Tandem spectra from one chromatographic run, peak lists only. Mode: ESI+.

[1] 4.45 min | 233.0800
233.0830 / 1.000
217.1292 / 0.431
216.2032 / 0.271
176.1180 / 0.245
175.1439 / 0.218
160.0830 / 0.207

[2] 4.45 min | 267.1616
208.1173 / 1.000
187.1419 / 0.843
161.1544 / 0.814
95.0702 / 0.728
204.9994 / 0.728
91.0472 / 0.686
201.0456 / 0.686
158.1087 / 0.671
249.1227 / 0.600
195.1648 / 0.528
251.2032 / 0.471
231.1216 / 0.400
249.1574 / 0.400
258.8696 / 0.371
168.0735 / 0.343
235.1967 / 0.343
235.1001 / 0.200

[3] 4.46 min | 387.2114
171.0939 / 1.000
309.2113 / 0.988
385.1160 / 0.901
373.1949 / 0.876
257.1652 / 0.864
323.2253 / 0.852
323.2656 / 0.840
227.1521 / 0.815
197.1459 / 0.765
231.1309 / 0.753
217.1546 / 0.740
207.1331 / 0.704
177.0804 / 0.691
209.1447 / 0.679
282.2511 / 0.679
275.2002 / 0.667
350.2002 / 0.667
145.1000 / 0.654
214.1572 / 0.654
245.1754 / 0.654
351.1302 / 0.629
368.2239 / 0.629
338.1060 / 0.617
264.9971 / 0.605
337.0980 / 0.593
137.1130 / 0.580
333.1488 / 0.580
121.0995 / 0.568
215.1154 / 0.556
353.2281 / 0.556
370.2654 / 0.543
143.0822 / 0.531
232.0988 / 0.531
237.1508 / 0.518
305.0773 / 0.506
284.2128 / 0.494

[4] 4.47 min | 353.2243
351.2090 / 1.000
291.2022 / 0.242
207.1452 / 0.226
151.1166 / 0.212
134.1067 / 0.210
134.0701 / 0.196
130.0736 / 0.191
317.2101 / 0.191
351.1648 / 0.189
284.1562 / 0.171
156.1339 / 0.166
166.0769 / 0.161
95.0795 / 0.150
205.1742 / 0.145
99.0519 / 0.143
184.0688 / 0.138
283.1678 / 0.136
225.1741 / 0.134
281.1827 / 0.134
123.0717 / 0.131
293.1954 / 0.122
194.0790 / 0.117
257.1873 / 0.115
351.0887 / 0.115
179.1362 / 0.113
239.1200 / 0.113
311.1506 / 0.113
334.1322 / 0.113
227.0936 / 0.111
269.1163 / 0.104
277.0962 / 0.104
319.1582 / 0.104
351.2787 / 0.104
251.1139 / 0.099
334.2457 / 0.099
230.1889 / 0.094

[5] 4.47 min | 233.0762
233.0748 / 1.000
228.0612 / 0.173
123.1206 / 0.147

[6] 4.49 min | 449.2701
449.2704 / 1.000
447.2396 / 0.292
447.2763 / 0.290
184.0798 / 0.193
291.1522 / 0.160
197.1579 / 0.154
249.1481 / 0.133
109.0652 / 0.130
159.0868 / 0.130
81.0765 / 0.118
311.2012 / 0.111
109.0353 / 0.102
173.0962 / 0.102
283.1564 / 0.101
226.1620 / 0.098
131.0730 / 0.097
139.0487 / 0.094
267.1622 / 0.094
175.1308 / 0.092
235.0801 / 0.092
235.1092 / 0.092
429.2192 / 0.091
447.1441 / 0.089
139.1075 / 0.085
147.1261 / 0.085
271.1815 / 0.085
433.3118 / 0.085
137.0603 / 0.084
316.2476 / 0.084
191.1823 / 0.082
413.2467 / 0.082
213.1137 / 0.081
311.1854 / 0.081
447.1114 / 0.081
295.2257 / 0.079
369.1827 / 0.079

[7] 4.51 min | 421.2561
419.2007 / 1.000
419.2736 / 0.861
265.0879 / 0.380
264.1170 / 0.366
175.0364 / 0.356
299.2352 / 0.356
419.1267 / 0.356
165.1366 / 0.338
289.0811 / 0.329
374.2860 / 0.319
419.3132 / 0.319
171.1524 / 0.310
247.1635 / 0.306
404.2749 / 0.306
103.0600 / 0.278
351.1424 / 0.278
142.0206 / 0.268
277.0716 / 0.268
346.2655 / 0.264
403.3224 / 0.264
193.0425 / 0.259
148.0604 / 0.255
305.0716 / 0.245
209.1110 / 0.241
221.1684 / 0.241
237.1286 / 0.236
419.3511 / 0.236
143.0645 / 0.231
235.1549 / 0.227
403.2577 / 0.227
209.0768 / 0.213
245.0739 / 0.213
307.0495 / 0.213
325.1164 / 0.213
359.3125 / 0.213
386.1737 / 0.213

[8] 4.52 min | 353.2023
351.2077 / 1.000
123.0519 / 0.255
203.1204 / 0.200
159.1033 / 0.174
125.0871 / 0.172
333.2016 / 0.169
294.1760 / 0.160
167.0298 / 0.155
218.9907 / 0.153
317.1684 / 0.150
336.2333 / 0.136
123.0855 / 0.134
181.0898 / 0.131
201.1363 / 0.122
175.1067 / 0.119
176.9927 / 0.115
163.1106 / 0.112
198.1019 / 0.110
249.1175 / 0.105
225.1691 / 0.100
111.0797 / 0.091
299.1234 / 0.091
315.2420 / 0.091
145.0993 / 0.088
305.1719 / 0.088
207.0987 / 0.086
197.0964 / 0.084
329.3217 / 0.081
351.1333 / 0.069
335.2528 / 0.055
334.1976 / 0.045
335.1938 / 0.043

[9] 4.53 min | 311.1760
211.1568 / 1.000
294.1894 / 0.647
277.1931 / 0.562
270.1018 / 0.556
113.0172 / 0.543
177.0750 / 0.543
293.1855 / 0.523
93.0631 / 0.451
163.0638 / 0.451
99.0145 / 0.445
309.1485 / 0.431
135.0505 / 0.405
179.0977 / 0.366
89.0132 / 0.353
257.1330 / 0.353
181.1287 / 0.346
157.0988 / 0.340
205.1025 / 0.340
309.1102 / 0.340
173.1072 / 0.333
109.1036 / 0.320
135.1261 / 0.320
177.1029 / 0.320
197.1362 / 0.314
141.1012 / 0.307
275.1771 / 0.307
294.1550 / 0.307
291.1701 / 0.294
248.0910 / 0.288
81.1051 / 0.281
100.0735 / 0.274
211.1004 / 0.274
247.1131 / 0.274
292.1673 / 0.268
99.0343 / 0.248
270.1366 / 0.222

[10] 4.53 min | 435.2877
433.2234 / 1.000
85.0602 / 0.373
208.0830 / 0.360
207.0904 / 0.356
399.2263 / 0.301
170.1079 / 0.294
233.1207 / 0.288
166.0854 / 0.270
280.1645 / 0.270
263.1276 / 0.264
433.2604 / 0.264
109.0953 / 0.246
209.0633 / 0.236
304.1219 / 0.236
417.2246 / 0.236
183.1304 / 0.226
362.2212 / 0.226
386.2058 / 0.226
416.1693 / 0.226
290.2100 / 0.222
179.0487 / 0.219
200.9535 / 0.219
151.0302 / 0.212
179.0916 / 0.212
349.1714 / 0.212
282.0889 / 0.209
165.0897 / 0.205
173.0840 / 0.205
433.1351 / 0.205
177.0789 / 0.199
107.0795 / 0.195
124.0759 / 0.192
333.1661 / 0.192
189.0312 / 0.188
214.0634 / 0.188
331.1862 / 0.185

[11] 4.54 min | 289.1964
272.1611 / 1.000
287.2527 / 0.836
226.2048 / 0.829
227.2097 / 0.568
271.1574 / 0.525
271.2268 / 0.368
83.0820 / 0.246
135.1091 / 0.232
205.1815 / 0.232
248.1246 / 0.193
228.2088 / 0.157
273.1768 / 0.139
270.0388 / 0.111
289.1937 / 0.093
272.1043 / 0.071

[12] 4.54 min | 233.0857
185.1307 / 1.000
99.9802 / 0.941
167.0214 / 0.925
184.0699 / 0.642
219.0537 / 0.388

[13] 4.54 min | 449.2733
447.2353 / 1.000
415.2312 / 0.643
447.2779 / 0.536
335.1702 / 0.490
311.1999 / 0.444
245.1203 / 0.434
332.1313 / 0.413
249.0966 / 0.408
133.0972 / 0.393
259.1454 / 0.393
431.2484 / 0.393
446.7643 / 0.393
383.1955 / 0.357
181.1105 / 0.347
259.1090 / 0.342
289.1282 / 0.332
325.1866 / 0.326
187.1097 / 0.321
193.1222 / 0.321
351.2184 / 0.321
129.0597 / 0.316
433.2344 / 0.316
101.0577 / 0.311
147.1080 / 0.306
368.2020 / 0.306
388.2081 / 0.301
127.0661 / 0.291
171.0882 / 0.291
194.1258 / 0.291
225.0947 / 0.286
265.1604 / 0.286
375.1928 / 0.280
447.1720 / 0.280
279.1315 / 0.275
229.1088 / 0.270
241.1485 / 0.270

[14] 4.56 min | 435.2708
435.2685 / 1.000
433.2505 / 0.123
433.1901 / 0.105
279.1693 / 0.064
163.1083 / 0.059
183.1277 / 0.052
183.0941 / 0.048
218.1199 / 0.046
237.1788 / 0.046
183.1088 / 0.046
264.1070 / 0.046
277.1729 / 0.044
405.9756 / 0.044
433.3114 / 0.044
109.0941 / 0.043
230.1587 / 0.042
416.2620 / 0.040
187.1007 / 0.038
262.1874 / 0.034
382.2590 / 0.034
141.0811 / 0.034
180.0586 / 0.033
205.1542 / 0.032
277.1374 / 0.032
293.1313 / 0.032
143.0689 / 0.031
143.0832 / 0.031
161.0524 / 0.030
228.1249 / 0.030
317.1425 / 0.029
207.0965 / 0.029
284.0661 / 0.029
319.1497 / 0.029
417.2368 / 0.029
95.0792 / 0.028
415.2464 / 0.028

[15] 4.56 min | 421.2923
419.2891 / 1.000
419.2540 / 0.962
97.1104 / 0.382
127.0809 / 0.374
168.1154 / 0.288
121.1124 / 0.281
295.2583 / 0.277
252.1155 / 0.270
188.0791 / 0.262
313.2298 / 0.255
367.1710 / 0.240
419.2046 / 0.225
319.2516 / 0.221
404.2915 / 0.221
174.1403 / 0.217
92.0570 / 0.210
363.2827 / 0.206
276.0793 / 0.202
401.2336 / 0.198
259.1446 / 0.195
358.1728 / 0.183
167.0805 / 0.180
223.1391 / 0.176
279.1349 / 0.168
109.1056 / 0.165
201.1398 / 0.165
137.0636 / 0.161
403.2528 / 0.157
137.1031 / 0.150
383.1317 / 0.146
341.1969 / 0.142
198.1360 / 0.135
402.2879 / 0.127
405.2674 / 0.127
363.1995 / 0.112
398.2534 / 0.112

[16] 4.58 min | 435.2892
433.2400 / 1.000
433.3065 / 0.795
433.2080 / 0.775
400.2896 / 0.564
225.1142 / 0.558
245.1344 / 0.558
234.1589 / 0.532
249.1652 / 0.532
347.2769 / 0.487
224.1684 / 0.481
372.2622 / 0.481
183.1057 / 0.461
417.2536 / 0.449
417.3209 / 0.449
274.1771 / 0.423
290.2380 / 0.410
339.2674 / 0.404
209.0434 / 0.384
320.2306 / 0.384
319.1675 / 0.359
265.1462 / 0.352
334.2438 / 0.352
376.2760 / 0.352
418.3104 / 0.352
247.1517 / 0.346
277.1209 / 0.346
319.2162 / 0.346
182.0883 / 0.340
389.2465 / 0.340
257.0493 / 0.333
399.2729 / 0.333
178.1267 / 0.320
397.1788 / 0.320
347.1491 / 0.308
362.2231 / 0.308
359.1763 / 0.301

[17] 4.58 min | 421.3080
111.0915 / 1.000
240.2517 / 0.938
419.3151 / 0.902
419.2578 / 0.888
161.0732 / 0.574
243.1467 / 0.574
419.1723 / 0.567
211.1106 / 0.525
193.0753 / 0.497
404.3284 / 0.497
157.0251 / 0.489
97.1092 / 0.476
339.1276 / 0.462
206.1741 / 0.448
176.1263 / 0.427
237.1880 / 0.427
215.1291 / 0.413
321.2103 / 0.413
402.2369 / 0.413
278.2468 / 0.406
405.2764 / 0.406
209.0912 / 0.385
257.0421 / 0.378
403.2873 / 0.378
172.0839 / 0.371
290.1952 / 0.371
367.2024 / 0.371
301.2184 / 0.364
151.1373 / 0.357
401.2649 / 0.357
241.2767 / 0.350
167.0983 / 0.343
182.1365 / 0.343
189.1197 / 0.343
365.1965 / 0.336
265.1407 / 0.329

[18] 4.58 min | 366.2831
366.2869 / 1.000
91.0553 / 0.733
236.0049 / 0.708
194.0208 / 0.692
347.1566 / 0.642
278.0767 / 0.583
123.0579 / 0.575
308.1778 / 0.567
305.1840 / 0.558
331.3081 / 0.550
167.0897 / 0.542
123.0256 / 0.533
123.1363 / 0.533
159.0833 / 0.525
331.1064 / 0.517
199.1046 / 0.500
251.1982 / 0.500
183.0813 / 0.492
350.2296 / 0.492
181.1182 / 0.483
239.2051 / 0.483
363.1913 / 0.475
320.1963 / 0.433
331.1725 / 0.433
196.0853 / 0.417
321.2587 / 0.408
301.2617 / 0.400
170.0751 / 0.383
349.2970 / 0.383
364.1996 / 0.375
348.2199 / 0.358
158.1445 / 0.350
347.2224 / 0.342
291.1332 / 0.333
210.1396 / 0.325
265.1298 / 0.325

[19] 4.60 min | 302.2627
266.2491 / 1.000
266.2262 / 0.705
266.2993 / 0.462
284.2732 / 0.423
267.2536 / 0.174
267.2154 / 0.146
267.3037 / 0.146
284.3304 / 0.135
264.2232 / 0.109
284.2233 / 0.105
95.0806 / 0.102
184.2183 / 0.100
285.2426 / 0.099
237.2840 / 0.097
236.2226 / 0.091
263.0446 / 0.088
210.2509 / 0.082
237.2108 / 0.082
96.1128 / 0.081
248.2525 / 0.080
199.0625 / 0.079
125.0787 / 0.077
248.1780 / 0.077
183.2188 / 0.076
81.0847 / 0.075
111.1503 / 0.075
129.0702 / 0.075
217.2125 / 0.075
265.1850 / 0.075
137.0717 / 0.074
234.2252 / 0.070
234.2705 / 0.070
236.2579 / 0.070
241.2356 / 0.068
84.1069 / 0.066
189.0814 / 0.066

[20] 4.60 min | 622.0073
243.9568 / 1.000
414.0003 / 0.893
619.3538 / 0.734
287.9514 / 0.730
254.9355 / 0.699
540.0508 / 0.617
393.9773 / 0.612
351.9664 / 0.607
619.4153 / 0.576
291.9793 / 0.556
540.0197 / 0.536
620.4300 / 0.515
236.9820 / 0.464
309.9733 / 0.454
123.0465 / 0.439
620.3389 / 0.439
619.5465 / 0.434
264.9872 / 0.429
601.3990 / 0.429
311.1429 / 0.424
244.0611 / 0.413
508.2281 / 0.408
352.9604 / 0.398
248.9320 / 0.383
290.9232 / 0.378
149.1355 / 0.373
117.0645 / 0.367
241.9524 / 0.362
290.9401 / 0.362
295.1096 / 0.362
352.2538 / 0.362
478.0078 / 0.362
240.2524 / 0.352
377.1962 / 0.352
620.4064 / 0.352
213.1232 / 0.337

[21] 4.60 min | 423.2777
240.2407 / 1.000
421.2494 / 0.203
421.2799 / 0.186
241.2508 / 0.076
211.1048 / 0.061
105.0770 / 0.057
300.1674 / 0.051
389.2820 / 0.051
421.3655 / 0.050
113.0670 / 0.049
141.1393 / 0.047
233.1143 / 0.046
238.1621 / 0.045
185.1819 / 0.044
277.2637 / 0.042
275.2009 / 0.041
217.1236 / 0.040
363.2397 / 0.040

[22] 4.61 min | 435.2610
433.2621 / 1.000
319.2002 / 0.580
433.3286 / 0.545
319.2534 / 0.412
221.1296 / 0.395
278.1522 / 0.361
95.0509 / 0.356
227.1349 / 0.356
263.1948 / 0.348
290.2195 / 0.348
433.1880 / 0.313
124.0914 / 0.305
245.1147 / 0.301
251.1127 / 0.301
217.0884 / 0.296
335.1858 / 0.296
433.2286 / 0.288
281.1588 / 0.279
337.1525 / 0.279
293.1747 / 0.275
177.1617 / 0.270
320.2213 / 0.262
377.2434 / 0.262
227.1237 / 0.258
253.1638 / 0.258
347.2233 / 0.258
97.0677 / 0.249
360.2454 / 0.249
249.1499 / 0.240
238.0532 / 0.232
418.3129 / 0.232
189.1308 / 0.227
229.0753 / 0.227
323.1584 / 0.227
244.2142 / 0.223
433.4674 / 0.223

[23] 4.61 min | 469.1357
467.2686 / 1.000
453.2497 / 0.693
90.0561 / 0.629
195.1745 / 0.629
143.0758 / 0.564
99.0514 / 0.551
467.2999 / 0.506
141.0982 / 0.449
275.1739 / 0.449
240.1384 / 0.442
350.2625 / 0.430
467.4054 / 0.430
137.1330 / 0.417
169.0797 / 0.417
193.1266 / 0.417
343.3709 / 0.410
278.1870 / 0.398
307.1969 / 0.391
466.2318 / 0.391
233.0753 / 0.378
451.3181 / 0.378
252.1214 / 0.372
129.0519 / 0.366
449.2551 / 0.359
207.1368 / 0.346
237.2190 / 0.333
247.1571 / 0.333
240.1605 / 0.321
269.1765 / 0.321
127.1135 / 0.314
296.1812 / 0.314
467.1588 / 0.314
223.1431 / 0.308
283.2068 / 0.308
456.1322 / 0.301
308.2028 / 0.295

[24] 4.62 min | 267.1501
207.0980 / 1.000
155.1052 / 0.874
83.0802 / 0.747
173.0612 / 0.726
203.1917 / 0.726
247.2288 / 0.695
250.1840 / 0.674
197.1842 / 0.611
169.0479 / 0.548
179.1476 / 0.548
264.2643 / 0.526
248.2484 / 0.516
178.1657 / 0.463
162.0574 / 0.442
172.0413 / 0.442
143.0827 / 0.400
221.2247 / 0.369
233.1582 / 0.295
236.9753 / 0.190

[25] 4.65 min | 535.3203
535.3217 / 1.000
533.3098 / 0.879
184.0702 / 0.252
309.1803 / 0.234
419.2383 / 0.192
447.2745 / 0.145
213.1072 / 0.131
194.0938 / 0.125
159.1165 / 0.122
519.3373 / 0.119
250.1487 / 0.118
433.2815 / 0.118
333.2021 / 0.116
273.1482 / 0.115
308.1379 / 0.115
265.1566 / 0.111
96.0427 / 0.110
227.1371 / 0.110
475.2815 / 0.110
349.1961 / 0.108
307.1633 / 0.104
399.1838 / 0.101
312.2568 / 0.099
179.0720 / 0.096
187.0734 / 0.095
519.2712 / 0.095
207.1444 / 0.093
192.1497 / 0.092
279.0426 / 0.092
520.3214 / 0.092
153.0925 / 0.090
220.1049 / 0.089
532.3751 / 0.087
233.1493 / 0.084
275.1230 / 0.084
499.3080 / 0.084

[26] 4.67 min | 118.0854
118.0844 / 1.000
107.5181 / 0.223

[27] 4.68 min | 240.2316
240.2277 / 1.000
155.1023 / 0.231
198.1085 / 0.204
109.0914 / 0.153
221.1445 / 0.112
238.1271 / 0.109
223.1651 / 0.078
222.1433 / 0.029

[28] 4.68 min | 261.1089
231.1024 / 1.000
243.1492 / 0.908
181.0210 / 0.739
216.0069 / 0.723
226.1061 / 0.661
184.0725 / 0.631
243.0769 / 0.539
195.1654 / 0.354

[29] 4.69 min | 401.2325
290.1228 / 1.000
173.1140 / 0.989
195.0573 / 0.978
229.1323 / 0.922
148.1288 / 0.889
185.1343 / 0.867
244.1483 / 0.822
399.2428 / 0.800
259.1460 / 0.756
118.0895 / 0.745
151.0330 / 0.722
202.1603 / 0.722
129.0558 / 0.667
355.2637 / 0.667
172.1087 / 0.645
240.2423 / 0.645
343.2199 / 0.645
399.2041 / 0.645
337.2278 / 0.633
91.0576 / 0.623
209.0669 / 0.611
241.1056 / 0.567
319.2366 / 0.556
184.0729 / 0.522
201.0721 / 0.522
133.0991 / 0.511
399.3637 / 0.500
224.2412 / 0.489
289.1024 / 0.489
199.0817 / 0.478
339.2119 / 0.467
365.2400 / 0.467
358.0653 / 0.456
311.1787 / 0.433
358.3015 / 0.433
399.3026 / 0.422

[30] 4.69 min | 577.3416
575.3151 / 1.000
175.1064 / 0.957
559.3329 / 0.834
91.0551 / 0.712
521.3030 / 0.698
217.1528 / 0.669
231.1234 / 0.626
191.1031 / 0.597
249.1095 / 0.590
359.2559 / 0.576
232.1483 / 0.554
147.1206 / 0.525
461.2416 / 0.525
125.0958 / 0.511
246.0854 / 0.511
329.1555 / 0.503
574.2974 / 0.496
286.1335 / 0.489
311.1515 / 0.489
361.1833 / 0.489
417.2250 / 0.482
210.1250 / 0.475
422.9780 / 0.475
560.2729 / 0.475
200.1321 / 0.467
337.1622 / 0.467
207.1025 / 0.460
359.1593 / 0.460
462.3020 / 0.460
227.1245 / 0.446
337.1077 / 0.446
392.2104 / 0.439
296.1033 / 0.432
467.2811 / 0.424
169.1597 / 0.417
382.2057 / 0.417

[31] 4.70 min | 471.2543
453.2525 / 1.000
227.1299 / 0.994
245.1331 / 0.957
283.1530 / 0.481
469.2394 / 0.439
181.1181 / 0.382
123.0840 / 0.336
189.1189 / 0.319
209.1264 / 0.271
457.3161 / 0.251
454.2530 / 0.225
437.2964 / 0.219
410.1009 / 0.214
111.0445 / 0.211
177.1091 / 0.211
284.1653 / 0.211
211.1302 / 0.205
370.1613 / 0.199
469.2836 / 0.199
106.0519 / 0.194
143.1079 / 0.191
207.1375 / 0.191
154.1230 / 0.174
199.1457 / 0.174
417.1558 / 0.171
161.0988 / 0.168
291.2021 / 0.168
188.0711 / 0.162
351.1698 / 0.157
293.1365 / 0.154
293.2084 / 0.151
407.2811 / 0.151
135.1145 / 0.145
275.1809 / 0.145
213.1453 / 0.142
277.1274 / 0.140

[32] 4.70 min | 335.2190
335.2142 / 1.000
183.0955 / 0.046
317.1948 / 0.033
317.2498 / 0.030
189.1160 / 0.029
246.1397 / 0.023
333.1970 / 0.023
333.2186 / 0.023
227.0502 / 0.022
135.0759 / 0.022
191.1411 / 0.022
277.2205 / 0.020
253.1857 / 0.018
318.1972 / 0.018
161.1300 / 0.018
207.0959 / 0.018
260.9938 / 0.017
133.0992 / 0.016
319.2206 / 0.016
295.1397 / 0.016
304.1346 / 0.015
168.0699 / 0.014
293.0854 / 0.014
229.1125 / 0.014
247.1969 / 0.014
289.1803 / 0.013
320.1233 / 0.013
179.0902 / 0.011
257.0919 / 0.011
333.1424 / 0.011
301.1888 / 0.011
283.1604 / 0.010
231.9809 / 0.009
261.0503 / 0.009
331.2089 / 0.009
299.2043 / 0.008

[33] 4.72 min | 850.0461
807.9982 / 1.000
850.0414 / 0.442
675.9749 / 0.234
809.0035 / 0.161
359.9160 / 0.106
245.9311 / 0.100
451.9764 / 0.098
347.1795 / 0.095
403.2576 / 0.095
421.2315 / 0.095
306.2087 / 0.092
369.1017 / 0.092
297.0066 / 0.086
460.9993 / 0.086
459.3461 / 0.078
294.1389 / 0.077
328.9704 / 0.077
511.9552 / 0.077
847.5173 / 0.075
227.9246 / 0.073
207.1236 / 0.072
289.9413 / 0.072
233.0986 / 0.071
362.9395 / 0.070
450.2685 / 0.069
623.3808 / 0.069
833.4465 / 0.069
239.0392 / 0.066
299.9232 / 0.065
313.1721 / 0.065
847.4088 / 0.064
228.1423 / 0.063
323.1656 / 0.063
562.3381 / 0.063
289.9959 / 0.060
451.1829 / 0.060

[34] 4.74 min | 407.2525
407.2528 / 1.000
405.2578 / 0.312
139.0492 / 0.249
137.1330 / 0.199
405.2214 / 0.151
114.1290 / 0.147
143.1035 / 0.145
277.0922 / 0.145
363.1339 / 0.145
345.2467 / 0.141
321.1788 / 0.115
252.1647 / 0.109
347.1435 / 0.109
390.2337 / 0.107
177.0876 / 0.105
318.2405 / 0.105
139.1068 / 0.103
251.1983 / 0.103
121.1028 / 0.101
155.1029 / 0.101
199.1354 / 0.101
341.2370 / 0.099
259.2051 / 0.097
201.1243 / 0.095
173.0931 / 0.093
227.0631 / 0.093
185.1244 / 0.091
387.2275 / 0.091
389.2200 / 0.089
272.1859 / 0.087
346.2739 / 0.087
392.2185 / 0.087
233.0788 / 0.086
401.1561 / 0.086
173.1063 / 0.083
325.1562 / 0.083

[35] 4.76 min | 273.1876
273.1901 / 1.000
245.1966 / 0.040
97.0972 / 0.031
135.1160 / 0.025
191.1750 / 0.022
156.1418 / 0.019
162.9641 / 0.017
255.1712 / 0.017
269.0891 / 0.016
117.0576 / 0.016
121.1072 / 0.016
109.1027 / 0.016
103.0553 / 0.015
210.1047 / 0.014
107.0761 / 0.013
237.1874 / 0.013
100.0437 / 0.013
166.1323 / 0.013
181.0850 / 0.011
113.1055 / 0.010
165.1702 / 0.010
259.0540 / 0.009
159.1143 / 0.009
174.1422 / 0.008
253.1603 / 0.005

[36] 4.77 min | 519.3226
519.3286 / 1.000
517.2954 / 0.156
461.2464 / 0.144
293.1723 / 0.099
213.1091 / 0.095
336.1925 / 0.091
197.1302 / 0.089
192.0786 / 0.081
249.0759 / 0.079
317.2045 / 0.079
517.2378 / 0.078
472.3225 / 0.073
289.1726 / 0.069
83.0860 / 0.068
197.0718 / 0.065
303.1900 / 0.065
235.1022 / 0.064
242.2077 / 0.063
283.1536 / 0.063
257.1360 / 0.062
192.9961 / 0.061
135.0842 / 0.060
165.0743 / 0.060
170.0570 / 0.060
177.0857 / 0.060
404.1805 / 0.060
257.1589 / 0.059
189.0471 / 0.057
261.0988 / 0.057
195.1196 / 0.056
315.1678 / 0.056
279.1896 / 0.055
376.2000 / 0.055
517.3668 / 0.055
266.2211 / 0.053
337.1497 / 0.053

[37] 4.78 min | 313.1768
313.1747 / 1.000
149.0570 / 0.152
189.0458 / 0.067
263.0791 / 0.065
183.1657 / 0.058
257.0149 / 0.057
297.1028 / 0.056
295.2224 / 0.055
101.0557 / 0.053
109.1020 / 0.052
165.0926 / 0.052
279.1846 / 0.052
261.1786 / 0.050
195.0593 / 0.048
131.0837 / 0.048
186.0968 / 0.047
283.0969 / 0.047
278.2138 / 0.044
277.2158 / 0.042
253.1638 / 0.039
276.1786 / 0.039
99.0407 / 0.038
183.1019 / 0.033
249.1904 / 0.033
177.1262 / 0.033
311.2107 / 0.032
295.1979 / 0.030
197.1082 / 0.029
262.1794 / 0.023
207.1772 / 0.023
270.2350 / 0.020
275.1521 / 0.014
293.1873 / 0.009

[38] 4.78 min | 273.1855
273.1868 / 1.000
97.0974 / 0.424
93.0668 / 0.388
256.2550 / 0.353
217.0776 / 0.325
117.0486 / 0.259
245.1928 / 0.220
177.1202 / 0.212
257.1140 / 0.208
231.2183 / 0.204
218.1938 / 0.196
96.0947 / 0.192
234.1574 / 0.157
256.1282 / 0.145
167.1039 / 0.125
254.1337 / 0.043

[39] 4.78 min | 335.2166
317.2105 / 1.000
333.2131 / 0.665
333.1716 / 0.547
281.2243 / 0.522
227.1643 / 0.491
273.1919 / 0.484
259.1791 / 0.460
143.1346 / 0.447
279.1057 / 0.404
179.0273 / 0.397
190.0817 / 0.379
279.2209 / 0.373
194.1544 / 0.342
161.0590 / 0.335
319.2530 / 0.335
291.2028 / 0.329
173.0953 / 0.317
261.2141 / 0.304
234.1467 / 0.298
274.1978 / 0.298
283.1815 / 0.286
207.1277 / 0.280
183.1227 / 0.236
300.1460 / 0.230
315.1638 / 0.224
329.2282 / 0.217
263.2184 / 0.193
277.1064 / 0.174
199.1492 / 0.168
271.0907 / 0.118
271.9936 / 0.068

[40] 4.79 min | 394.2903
392.2361 / 1.000
269.2103 / 0.650
104.0665 / 0.637
377.2528 / 0.631
359.2559 / 0.581
193.1563 / 0.531
223.1566 / 0.531
353.2360 / 0.500
333.1869 / 0.469
380.2230 / 0.437
385.6815 / 0.431
149.1284 / 0.419
139.1176 / 0.412
320.1792 / 0.406
378.2620 / 0.400
183.1016 / 0.394
209.0741 / 0.387
256.1850 / 0.387
209.0962 / 0.375
189.1192 / 0.369
261.1382 / 0.362
193.1187 / 0.356
291.1385 / 0.356
295.2255 / 0.356
155.0598 / 0.344
175.1001 / 0.344
278.2260 / 0.344
355.1547 / 0.338
324.1856 / 0.331
342.2405 / 0.331
359.2032 / 0.331
283.1607 / 0.306
304.2684 / 0.306
233.0170 / 0.300
139.0463 / 0.294
215.0430 / 0.287

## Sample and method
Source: Homo sapiens
Acquired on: maXis
Preparation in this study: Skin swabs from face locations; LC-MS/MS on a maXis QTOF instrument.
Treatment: no cleanser (washout, water only)
Time: end of washout, week 4
Material: facial skin swab
Project: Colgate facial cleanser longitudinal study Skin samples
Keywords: Facial cleanser, skin, temporal
